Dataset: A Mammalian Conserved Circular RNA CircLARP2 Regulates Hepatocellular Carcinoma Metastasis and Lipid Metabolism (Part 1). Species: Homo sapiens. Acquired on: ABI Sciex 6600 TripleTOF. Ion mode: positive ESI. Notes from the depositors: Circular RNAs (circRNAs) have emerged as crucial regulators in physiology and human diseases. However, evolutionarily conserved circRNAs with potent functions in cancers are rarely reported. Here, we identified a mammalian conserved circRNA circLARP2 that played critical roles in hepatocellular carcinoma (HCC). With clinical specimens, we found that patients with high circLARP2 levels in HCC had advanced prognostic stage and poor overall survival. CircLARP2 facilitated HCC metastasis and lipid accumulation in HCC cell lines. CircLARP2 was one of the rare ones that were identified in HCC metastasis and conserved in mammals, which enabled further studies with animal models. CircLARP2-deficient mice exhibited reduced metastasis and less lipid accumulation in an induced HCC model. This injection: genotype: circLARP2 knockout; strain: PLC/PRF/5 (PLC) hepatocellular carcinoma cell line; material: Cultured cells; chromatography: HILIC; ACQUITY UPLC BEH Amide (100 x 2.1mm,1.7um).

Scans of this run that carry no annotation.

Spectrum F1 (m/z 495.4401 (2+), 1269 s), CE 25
peak_mz: 95.0859; 109.1014; 183.1733; 216.9225; 318.7919; 319.7988; 336.8021; 377.8409; 378.8492; 383.1398; 395.8521; 436.8910; 439.2031; 495.4402
Height: 13; 10; 9; 8; 38; 11; 51; 13; 8; 12; 16; 22; 29; 100

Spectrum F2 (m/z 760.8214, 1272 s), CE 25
peak_mz: 86.0967; 90.9770; 124.9997; 158.9641; 184.0730; 185.0766; 198.9563; 216.9223; 226.9511; 294.9388; 334.9308; 352.8973; 362.9256; 420.8830
Height: 3; 2; 1; 3; 100; 1; 2; 12; 22; 1; 2; 9; 3; 5

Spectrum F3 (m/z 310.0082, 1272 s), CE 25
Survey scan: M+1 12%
peak_mz: 90.9769; 106.9509; 109.1014; 174.0135; 174.9386; 204.0875; 250.1769; 265.2518; 287.0268; 292.1992; 292.2320; 292.2638; 293.2115; 310.0085
Height: 100; 5; 1; 10; 1; 2; 4; 9; 3; 2; 1; 2; 3; 2

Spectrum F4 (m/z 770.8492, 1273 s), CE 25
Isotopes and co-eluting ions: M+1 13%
peak_mz: 86.0968; 90.9771; 158.9638; 184.0731; 226.9510; 242.9243; 294.9382; 304.8968; 362.9255; 430.9128; 498.9003
Height: 1; 5; 11; 8; 100; 1; 7; 1; 30; 15; 1

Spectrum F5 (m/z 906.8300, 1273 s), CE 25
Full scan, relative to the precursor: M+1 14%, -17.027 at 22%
peak_mz: 90.9770; 140.1433; 158.9640; 226.9511; 242.9257; 294.9383; 304.8951; 355.0702; 359.0289; 362.9256; 430.8459; 430.9128; 498.8992; 566.8905
Height: 7; 4; 9; 100; 3; 8; 3; 3; 3; 53; 3; 41; 9; 4

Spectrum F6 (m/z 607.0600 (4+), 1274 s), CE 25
peak_mz: 140.1432; 141.1465; 216.9225; 495.2651; 551.3277; 762.6982; 763.0314; 763.3646; 763.6984; 764.0326; 1073.9797; 1074.4777; 1074.9757; 1075.4722
Height: 100; 10; 6; 51; 54; 20; 44; 36; 20; 8; 19; 34; 26; 10

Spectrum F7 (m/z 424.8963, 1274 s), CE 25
peak_mz: 81.0703; 85.0653; 85.1014; 88.1121; 90.9770; 95.0857; 102.1278; 109.1012; 113.0593; 158.9636; 220.9341; 288.9212; 357.1471; 365.1025
Height: 2; 2; 2; 1; 52; 3; 1; 1; 1; 3; 100; 76; 6; 2

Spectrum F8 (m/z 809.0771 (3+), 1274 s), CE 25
peak_mz: 140.1431; 141.1463; 146.9815; 184.0737; 226.9508; 626.5212; 750.5231; 809.0769; 1073.9692; 1074.4790; 1143.5514; 1144.0448; 1144.5385; 1145.0081
Height: 100; 5; 4; 5; 10; 4; 5; 39; 5; 8; 38; 56; 41; 9

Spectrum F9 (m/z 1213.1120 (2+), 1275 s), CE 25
peak_mz: 90.9770; 106.9510; 140.1431; 141.1468; 158.9639; 214.9889; 226.9509; 242.9258; 1143.5460; 1144.0483; 1144.5507; 1157.0571; 1213.1284; 2252.1077
Height: 7; 4; 100; 6; 8; 3; 25; 8; 6; 16; 6; 3; 55; 3

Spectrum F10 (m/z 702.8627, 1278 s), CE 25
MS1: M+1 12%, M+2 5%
peak_mz: 89.0598; 90.9770; 133.0858; 158.9638; 184.0729; 213.7673; 226.9510; 294.9382; 304.8965; 362.9255; 430.9122
Height: 2; 5; 1; 13; 3; 1; 100; 7; 1; 26; 8

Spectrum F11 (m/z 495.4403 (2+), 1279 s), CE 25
peak_mz: 81.0706; 83.0857; 85.1014; 95.0858; 109.1013; 123.1166; 183.1742; 239.2371; 318.7914; 336.8026; 383.1386; 436.8881; 439.2024; 495.4402
Height: 7; 5; 8; 13; 9; 5; 9; 6; 12; 17; 11; 6; 27; 100

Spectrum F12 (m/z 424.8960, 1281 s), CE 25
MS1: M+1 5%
peak_mz: 90.9770; 95.0858; 106.9504; 158.9634; 220.9341; 239.1483; 288.9214; 357.1455
Height: 49; 2; 1; 3; 100; 1; 71; 2

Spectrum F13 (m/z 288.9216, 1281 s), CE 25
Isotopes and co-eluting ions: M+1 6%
peak_mz: 90.9769; 220.9339; 288.9211
Height: 100; 59; 2

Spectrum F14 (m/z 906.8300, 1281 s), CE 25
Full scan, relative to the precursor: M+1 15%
peak_mz: 90.9768; 158.9639; 226.9510; 294.9386; 304.8969; 355.0699; 359.0289; 362.9254; 430.8514; 430.9127; 498.9028; 566.8976; 605.5411; 607.5551
Height: 8; 11; 100; 12; 4; 3; 4; 51; 4; 44; 8; 3; 3; 3

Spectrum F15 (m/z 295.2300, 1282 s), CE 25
peak_mz: 81.0702; 90.9769; 95.0861; 96.9221; 109.0649; 137.0597; 141.1272; 158.9637; 164.9202; 167.1428; 226.9510; 259.2056; 277.2150; 295.2262
Height: 2; 100; 2; 3; 2; 3; 2; 47; 2; 3; 11; 2; 11; 10

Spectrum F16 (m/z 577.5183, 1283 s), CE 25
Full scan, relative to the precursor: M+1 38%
peak_mz: 81.0703; 83.0859; 85.1015; 95.0857; 97.1014; 109.1012; 111.1169; 121.1011; 123.1167; 135.1164; 239.2366; 265.2519; 288.9214; 577.5157
Height: 14; 14; 9; 20; 11; 15; 4; 7; 6; 6; 7; 9; 8; 100

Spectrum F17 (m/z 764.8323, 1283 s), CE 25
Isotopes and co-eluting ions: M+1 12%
peak_mz: 90.9772; 102.1279; 158.9641; 184.0735; 220.9328; 226.9509; 288.9212; 356.9099; 424.8957; 465.3976; 467.4112; 491.4121; 492.8877; 575.5037
Height: 7; 26; 4; 6; 7; 11; 100; 16; 25; 4; 5; 4; 4; 4

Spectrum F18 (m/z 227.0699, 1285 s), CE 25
peak_mz: 84.9600; 90.9769; 125.9861; 143.9965; 158.9637
Height: 4; 100; 2; 2; 17

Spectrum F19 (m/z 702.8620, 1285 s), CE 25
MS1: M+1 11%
peak_mz: 89.0600; 90.9769; 133.0856; 158.9636; 184.0731; 226.9509; 294.8716; 294.9382; 304.8966; 339.2908; 362.8662; 362.9248; 430.8507; 430.9134
Height: 3; 5; 2; 13; 5; 100; 3; 8; 3; 1; 4; 24; 4; 8

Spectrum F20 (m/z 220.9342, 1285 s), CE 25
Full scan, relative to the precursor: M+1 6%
peak_mz: 90.9769; 95.0857; 109.1014; 161.0961; 161.1321; 175.1482; 203.1071; 203.1431; 203.1794
Height: 100; 1; 1; 1; 2; 1; 1; 1; 1

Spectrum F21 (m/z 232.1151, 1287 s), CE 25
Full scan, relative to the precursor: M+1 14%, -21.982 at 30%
peak_mz: 96.9219; 106.9503; 133.1010; 137.0591; 155.0695; 161.1321; 164.9197; 173.0801; 174.1261; 179.1423; 190.0491; 215.0904; 215.1270; 232.1146
Height: 11; 1; 1; 2; 2; 1; 20; 8; 1; 1; 1; 1; 3; 100

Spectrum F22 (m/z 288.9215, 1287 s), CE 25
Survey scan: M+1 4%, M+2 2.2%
peak_mz: 90.9769; 220.9339; 288.9207
Height: 100; 61; 2

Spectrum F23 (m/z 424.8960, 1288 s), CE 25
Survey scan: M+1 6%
peak_mz: 90.9769; 95.0855; 158.9638; 220.9339; 226.9509; 239.1476; 288.9211; 356.8464; 357.1453
Height: 49; 1; 3; 100; 1; 1; 76; 1; 1

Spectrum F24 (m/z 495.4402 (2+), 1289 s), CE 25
peak_mz: 81.0702; 83.0859; 85.1014; 95.0857; 97.1012; 109.1012; 123.1167; 183.1740; 239.2367; 318.7913; 336.8017; 383.1385; 439.2025; 495.4401
Height: 6; 6; 8; 13; 4; 11; 5; 11; 5; 7; 12; 12; 30; 100

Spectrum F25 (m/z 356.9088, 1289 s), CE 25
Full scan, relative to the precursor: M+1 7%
peak_mz: 90.9769; 158.9635; 220.9340; 280.9934; 288.9213
Height: 53; 1; 100; 1; 49

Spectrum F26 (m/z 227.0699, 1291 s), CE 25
peak_mz: 84.9600; 90.9769; 102.9705; 125.9861; 143.9965; 158.9637; 163.0274
Height: 7; 100; 1; 4; 6; 18; 2

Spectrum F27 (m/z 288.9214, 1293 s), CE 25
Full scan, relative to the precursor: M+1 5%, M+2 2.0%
peak_mz: 90.9769; 220.9339; 288.9205
Height: 100; 60; 2

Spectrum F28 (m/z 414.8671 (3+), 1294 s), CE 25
peak_mz: 80.9481; 90.9769; 119.0855; 133.0853; 158.9640; 164.9202; 192.9406; 220.9340; 278.8953; 288.9211; 344.9773; 346.8860; 347.0422; 355.0695
Height: 28; 37; 98; 6; 6; 12; 6; 82; 87; 100; 12; 16; 5; 7

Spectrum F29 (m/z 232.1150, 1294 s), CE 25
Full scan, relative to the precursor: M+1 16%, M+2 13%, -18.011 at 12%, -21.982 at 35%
peak_mz: 96.9220; 137.0589; 149.0473; 155.0696; 161.1320; 164.0284; 164.9198; 173.0804; 174.1271; 179.1409; 197.1167; 215.0908; 215.1274; 232.1146
Height: 8; 2; 1; 2; 1; 1; 42; 9; 1; 1; 1; 2; 3; 100

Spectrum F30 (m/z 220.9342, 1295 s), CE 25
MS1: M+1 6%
peak_mz: 90.9769; 95.0857; 161.1324; 203.1437
Height: 100; 1; 2; 1
